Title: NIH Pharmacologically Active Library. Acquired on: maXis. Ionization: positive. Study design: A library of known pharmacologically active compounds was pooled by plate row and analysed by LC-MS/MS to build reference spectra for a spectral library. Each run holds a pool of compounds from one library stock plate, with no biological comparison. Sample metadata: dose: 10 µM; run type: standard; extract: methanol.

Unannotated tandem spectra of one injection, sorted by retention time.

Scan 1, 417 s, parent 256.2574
96.0626=100
107.0875=67
116.9741=85
117.0580=68
117.9513=67
141.9729=80
146.9511=95
162.0808=77
166.9825=65
171.0986=65
180.0847=72
198.1122=75
208.1151=68
212.1109=63

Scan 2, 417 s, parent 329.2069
90.0376=28
104.8868=29
116.9310=41
118.9304=27
134.9380=46
136.9338=26
146.9442=25
162.9343=48
180.9460=100
184.0595=27
219.9862=25
228.0832=25
299.1829=26
300.1028=26

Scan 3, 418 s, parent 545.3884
162.9333=70
180.9466=85
202.9678=57
204.9614=58
210.1213=57
213.1629=54
219.0018=72
224.1475=59
232.9576=69
267.1254=67
289.0522=54
329.1072=64
336.1204=57
403.1491=100

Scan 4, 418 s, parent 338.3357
144.1369=4
148.9824=4
150.0908=18
152.0739=4
152.1060=7
165.0923=5
194.0793=8
195.0898=15
224.1289=100
225.1294=13
234.9927=7
245.2427=5
331.8320=5
336.2504=17

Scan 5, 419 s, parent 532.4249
45.9887=12
105.0007=30
110.1366=14
115.0199=33
119.0851=13
120.0943=14
126.9513=14
143.0166=100
159.0918=14
160.1253=14
234.9819=17
255.1781=17
385.1740=27
403.1906=17

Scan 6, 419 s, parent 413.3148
75.9215=7
133.1044=8
135.1191=8
189.0039=7
217.0966=7
237.1409=7
251.0426=8
257.1536=6
279.0158=7
331.9295=7
392.3466=6
396.4218=8
411.3937=6
413.3204=100

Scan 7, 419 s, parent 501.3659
109.1011=100
142.9349=88
165.0921=100
175.0428=76
217.1113=86
233.1518=74
259.2417=74
281.1443=98
341.2151=82
357.2400=90
359.4380=74
403.3312=80
474.1948=80
499.3762=76

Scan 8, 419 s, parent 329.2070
101.9036=35
110.9727=36
120.9312=33
121.0954=34
162.9348=100
164.9265=39
170.9875=41
172.9660=34
202.9757=36
231.0020=49
249.0033=38
256.9586=34
284.0873=56
293.1336=47

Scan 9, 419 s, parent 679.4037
132.9913=29
268.1262=29
287.1364=30
311.1462=32
311.3113=36
381.1367=32
401.2314=35
487.3877=29
536.4278=34
537.3929=95
538.3878=51
669.9780=36
677.4000=100
677.4387=42

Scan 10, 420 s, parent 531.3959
64.9402=16
100.1172=17
104.9986=48
106.9906=16
112.1236=31
143.0162=100
161.9969=16
186.0819=17
195.0717=19
216.9813=30
245.8286=16
279.1852=17
385.1698=16
431.2432=17

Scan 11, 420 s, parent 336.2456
91.0573=9
109.0614=9
118.9953=9
122.0918=9
124.1080=9
144.9646=9
150.0890=13
152.1047=14
160.1201=9
195.0872=23
224.0786=16
224.1267=100
225.1381=17
234.9856=15

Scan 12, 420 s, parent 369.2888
107.0956=96
184.1240=70
227.1430=66
243.1521=74
253.1409=100
256.2156=79
256.2538=74
265.0226=85
277.0708=79
286.9946=74
290.2136=70
291.3302=66
328.2733=66
340.0210=62

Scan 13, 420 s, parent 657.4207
160.9574=23
163.1119=78
169.0410=25
203.1097=38
222.2115=24
232.0558=29
259.1661=81
266.7557=31
267.1213=80
268.1162=41
285.1497=24
323.1846=100
324.1906=48
415.1830=37

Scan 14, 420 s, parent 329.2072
120.9224=33
134.9382=61
136.9336=43
154.9466=30
162.9345=100
164.9316=31
172.9764=31
180.9474=78
191.0864=31
194.9272=29
208.0689=34
218.9935=38
236.9722=46
268.2564=32

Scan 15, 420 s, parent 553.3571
135.1206=47
145.0893=46
183.0588=53
197.1259=46
207.0337=51
207.1483=60
266.1384=64
273.0370=57
313.0800=56
401.0000=54
438.2859=54
550.6270=48
551.4108=100
551.6324=63

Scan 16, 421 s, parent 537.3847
145.0088=50
145.9633=30
195.1357=30
216.9839=52
234.9936=100
235.1650=31
369.2023=74
369.3619=34
385.1731=50
395.2220=35
420.8255=30
477.3379=29
518.4911=29
535.3541=38

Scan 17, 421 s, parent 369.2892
73.9128=49
100.1132=72
128.1426=99
130.1671=90
175.1007=69
256.2635=63
272.1400=61
279.1953=66
312.3179=100
312.3622=49
313.3338=46
324.3253=51
343.8894=76
366.9979=49

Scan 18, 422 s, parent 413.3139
67.9612=29
107.0874=24
110.1053=26
121.1151=21
153.0522=42
170.9979=28
175.1560=24
206.9622=24
257.8559=35
361.1910=28
386.2869=22
396.4126=26
397.3893=33
413.3201=100

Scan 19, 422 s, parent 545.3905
108.9242=52
119.0838=95
158.9738=65
178.9245=53
181.0527=50
219.1219=52
223.0817=51
246.2314=49
264.1259=77
306.1738=54
331.1102=65
341.2297=58
405.1318=81
509.1501=100

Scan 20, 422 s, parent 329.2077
57.9744=58
115.0787=56
134.9402=71
139.9241=66
144.9374=59
162.9328=78
171.0343=58
180.9447=100
182.9383=57
184.9394=67
208.9714=68
218.9952=89
287.0722=61
327.2861=76

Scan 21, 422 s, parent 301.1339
134.9772=52
140.0465=44
146.0980=43
147.1054=38
171.0994=100
172.1032=54
185.1142=39
212.1368=51
212.2316=39
219.8649=37
254.1839=47
269.1211=39
283.0966=51
299.2528=88

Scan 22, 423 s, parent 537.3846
144.9604=1
216.9816=3
234.9971=2
236.9948=2
369.2073=4
370.2090=2
385.1740=2
389.3521=2
390.4015=1
418.7006=1
434.3489=1
455.7280=1
513.9825=1
537.3924=100

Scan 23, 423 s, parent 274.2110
174.0930=5
217.1495=7
229.1487=4
230.1539=14
231.1581=5
235.1150=6
242.1535=9
243.1644=10
244.1681=31
245.1754=4
249.1333=6
258.1849=100
259.1910=48
260.1960=9

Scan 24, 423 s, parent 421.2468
125.0500=27
153.0546=100
171.0786=25
181.1063=26
191.1443=20
221.2276=26
249.0441=26
257.2171=26
258.1916=25
262.0856=25
270.2521=20
309.1218=25
407.2902=26
419.2791=22

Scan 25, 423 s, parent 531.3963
104.0709=15
105.0010=41
115.0193=59
119.0848=52
138.0983=13
143.0165=100
144.0250=14
216.9833=23
234.9900=15
292.9769=13
385.1683=24
386.1814=13
491.3485=13
529.4454=16

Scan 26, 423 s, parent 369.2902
92.0725=50
123.1189=43
130.1648=100
149.1293=41
183.0777=36
204.1770=32
236.1397=29
256.2650=34
272.2451=31
289.1534=28
310.2201=33
312.3239=79
318.2040=42
354.3356=27

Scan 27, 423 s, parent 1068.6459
105.0009=6
313.1882=6
345.0309=6
419.1811=9
537.3885=16
538.3924=7
550.3393=7
551.3785=6
553.1771=7
553.2538=100
553.3705=22
554.2575=49
555.2512=15
556.3817=8

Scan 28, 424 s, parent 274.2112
70.0611=8
157.0797=8
171.0551=8
174.0949=15
214.1272=10
228.1373=16
230.1529=11
243.1602=12
245.1683=8
246.1470=7
249.1356=7
258.1842=100
259.1925=60
260.1924=15

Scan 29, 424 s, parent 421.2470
50.9181=67
125.0620=79
127.1621=72
135.0419=56
149.0211=53
153.0531=100
154.0560=59
163.1389=60
171.0648=47
173.0131=58
173.1047=51
258.1915=55
293.2187=47
419.2760=85

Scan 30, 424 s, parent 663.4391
119.0887=48
218.9878=47
346.1732=66
383.1397=51
401.2193=35
403.1672=35
439.2065=79
495.2679=93
496.2659=57
534.3782=35
551.3277=100
552.3328=66
607.3749=82
607.3937=39

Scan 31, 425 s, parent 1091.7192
240.9556=26
242.9594=16
409.1424=22
410.1495=11
411.1428=15
438.2401=5
537.3907=8
538.3882=5
577.3329=100
578.2447=7
578.3372=29
579.3309=66
580.3334=12
581.3352=8

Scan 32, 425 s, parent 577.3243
103.0662=27
135.1136=27
144.0196=35
149.1280=28
168.9312=39
186.9469=26
196.9415=24
205.1194=24
240.9588=100
241.9649=38
242.9556=29
408.2708=26
411.1407=42
577.3289=38

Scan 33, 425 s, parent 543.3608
52.9694=54
103.9308=53
145.0941=61
182.9442=71
191.1085=53
229.8719=55
233.1547=57
234.9599=53
237.0182=62
357.0833=54
357.2676=54
539.3741=66
540.3956=77
541.4333=100

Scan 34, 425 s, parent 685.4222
143.0870=73
151.0764=76
193.1279=73
222.1462=76
228.9133=94
273.0404=69
289.0856=75
310.8759=70
366.1899=76
537.3926=78
538.3919=100
538.6519=91
572.3298=81
682.5240=91

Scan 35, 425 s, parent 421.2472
91.0573=21
97.0591=20
125.0594=100
135.0448=57
153.0544=84
154.0607=28
171.0639=36
172.1188=25
182.1308=25
186.0927=20
229.1210=20
234.9909=20
258.9467=20
309.1252=31

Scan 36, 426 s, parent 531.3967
77.0792=16
104.9997=60
119.0843=15
133.0291=14
133.9938=16
137.1293=16
143.0175=100
144.0155=14
216.9804=23
249.1413=15
385.1647=19
395.0120=14
491.2133=14
528.3264=18

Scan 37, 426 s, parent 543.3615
159.1218=51
162.9349=59
164.9241=50
178.9430=51
190.9543=50
205.0822=52
249.9651=51
254.9618=50
329.0346=50
329.1078=100
511.1480=88
527.3433=53
540.4028=59
541.4065=93

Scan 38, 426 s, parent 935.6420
64.0037=5
143.0943=4
153.0513=15
171.0661=9
271.1754=5
309.1282=9
353.8634=5
361.2325=8
421.2548=100
421.3146=6
422.2567=22
423.2614=11
537.3904=20
538.4033=6

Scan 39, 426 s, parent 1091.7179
240.9595=39
242.9560=13
329.2224=8
409.1479=31
410.1472=23
411.1402=13
537.3964=10
538.0143=6
577.3321=100
577.4072=6
578.3331=40
579.3311=63
580.3347=23
581.3315=6

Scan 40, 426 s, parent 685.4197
107.0812=66
174.1222=51
188.1428=58
291.1671=62
311.3040=72
385.1687=85
390.1888=70
449.0601=51
537.3898=100
538.3857=58
553.2355=64
581.3501=62
603.8454=72
683.4411=54

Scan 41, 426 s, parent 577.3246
116.0393=25
121.0428=26
139.1504=26
168.9349=36
196.8884=33
196.9414=48
240.9604=100
242.9578=75
284.1591=29
305.2027=30
366.2850=25
409.1446=25
411.1487=48
575.3716=82

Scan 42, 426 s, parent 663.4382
235.0427=36
235.9927=33
260.0625=33
327.0748=51
345.1540=38
368.1959=35
383.1440=51
495.2613=100
496.2778=37
551.3312=83
552.3337=69
553.3386=34
607.3878=78
608.3928=75

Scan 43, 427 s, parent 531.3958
50.9167=12
89.0082=12
104.9996=100
105.0702=14
115.0199=32
117.0708=11
143.0146=67
149.0940=12
181.0527=17
234.9960=26
244.1557=13
315.1472=13
315.2179=14
385.1653=28

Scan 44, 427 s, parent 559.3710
98.9100=93
147.1198=68
155.0705=81
170.1141=79
175.1586=72
177.1107=77
231.2107=93
328.3203=74
333.1635=100
448.3815=89
517.3495=72
543.5039=83
546.6312=72
557.4711=77

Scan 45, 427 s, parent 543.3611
97.0717=65
123.1276=47
182.9457=53
202.9753=70
216.9809=55
232.9876=50
236.9689=49
243.1056=77
259.0365=50
278.0358=53
329.1068=60
540.4016=64
541.4022=100
541.4414=61

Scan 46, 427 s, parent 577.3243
143.0086=18
146.0595=19
146.9702=24
171.1124=22
182.9376=20
223.1084=19
224.9525=20
226.9511=19
240.9561=100
241.9568=26
242.9548=39
309.1166=25
345.1528=20
349.6863=21

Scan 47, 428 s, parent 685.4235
142.9301=59
173.0838=100
213.0596=55
215.8373=60
227.0590=52
228.1129=53
244.9276=56
246.1502=54
282.2733=58
362.1562=52
387.2498=52
474.6715=53
541.4039=52
622.3857=62

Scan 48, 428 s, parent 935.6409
105.8654=25
175.1402=25
181.1545=28
205.1878=25
227.1340=28
273.0897=25
361.2174=30
396.1443=28
421.2503=100
424.2791=28
425.2298=36
530.1307=25
537.3924=32
538.3952=45

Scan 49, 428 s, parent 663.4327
149.1304=36
229.1693=41
278.9858=33
307.1050=31
331.1067=32
383.1344=62
384.1305=55
404.1510=41
439.1972=59
463.3010=31
495.2662=100
551.3327=80
552.3281=56
607.3830=78

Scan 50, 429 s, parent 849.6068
143.0150=4
158.9712=3
161.0255=6
329.2142=3
335.2111=5
537.3908=100
538.3962=25
539.3917=12

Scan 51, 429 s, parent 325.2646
116.9868=41
117.9294=42
134.9386=100
142.9848=39
143.0038=44
144.9392=61
162.9365=52
166.1679=43
178.9404=37
181.9512=41
182.9417=73
185.1237=78
195.0967=41
309.1760=41

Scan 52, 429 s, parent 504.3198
163.1280=30
190.1213=31
194.1470=30
216.1151=32
234.1109=28
249.1016=31
300.1195=31
326.2641=28
332.1806=47
392.2072=37
444.3031=30
502.3638=38
502.3942=41
504.3263=100

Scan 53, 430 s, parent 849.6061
107.9645=3
143.0170=12
145.8335=4
247.9239=4
333.1779=4
335.2105=6
374.2513=4
537.3130=3
537.3939=100
538.4016=39
539.3895=22
540.3881=5
540.4006=6
540.4145=4

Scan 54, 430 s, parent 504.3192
69.9961=62
106.0723=61
162.1261=63
186.8646=60
190.1266=99
200.1133=61
236.1316=79
247.1066=66
332.1811=95
363.1189=69
392.2002=81
444.3114=100
445.3175=99
502.3228=87

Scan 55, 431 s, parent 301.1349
128.9753=32
136.1126=47
184.1078=50
185.1192=35
195.0995=28
196.1184=34
198.1304=37
199.1290=34
204.1684=30
212.2371=100
216.0947=27
239.0234=35
261.1261=31
273.1555=32

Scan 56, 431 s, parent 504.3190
158.0942=31
165.1280=32
190.1182=74
216.0970=51
236.0327=34
236.1285=72
247.0907=34
255.1338=39
305.1836=40
332.1886=36
392.2053=38
444.3088=61
445.3035=52
504.3249=100

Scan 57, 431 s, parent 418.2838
109.1010=41
114.9891=60
132.0862=39
149.0285=43
161.1318=39
181.0823=39
199.1292=52
215.1801=39
303.7895=40
306.1619=70
345.3121=39
361.2177=36
403.1476=41
418.2884=100

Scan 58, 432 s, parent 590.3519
111.1143=52
158.0942=52
161.0611=59
173.1310=54
188.1431=100
207.1399=63
214.1273=56
216.1341=60
218.1243=54
236.1367=57
244.1275=53
245.1241=53
345.1383=53
550.4028=62

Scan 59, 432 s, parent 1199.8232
334.8786=5
349.0244=5
388.6653=6
444.2946=6
537.2720=9
537.3928=100
538.3929=42
539.3866=19
545.7479=5
665.4677=6
685.4268=16
686.4417=12
687.4181=8
689.2418=5

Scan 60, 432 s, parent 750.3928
171.1802=15
221.1922=16
267.1690=18
318.9289=18
346.9637=17
537.3878=27
608.6488=16
655.3177=18
695.3475=17
709.3774=100
710.3723=34
711.3826=43
712.3622=25
712.3921=32
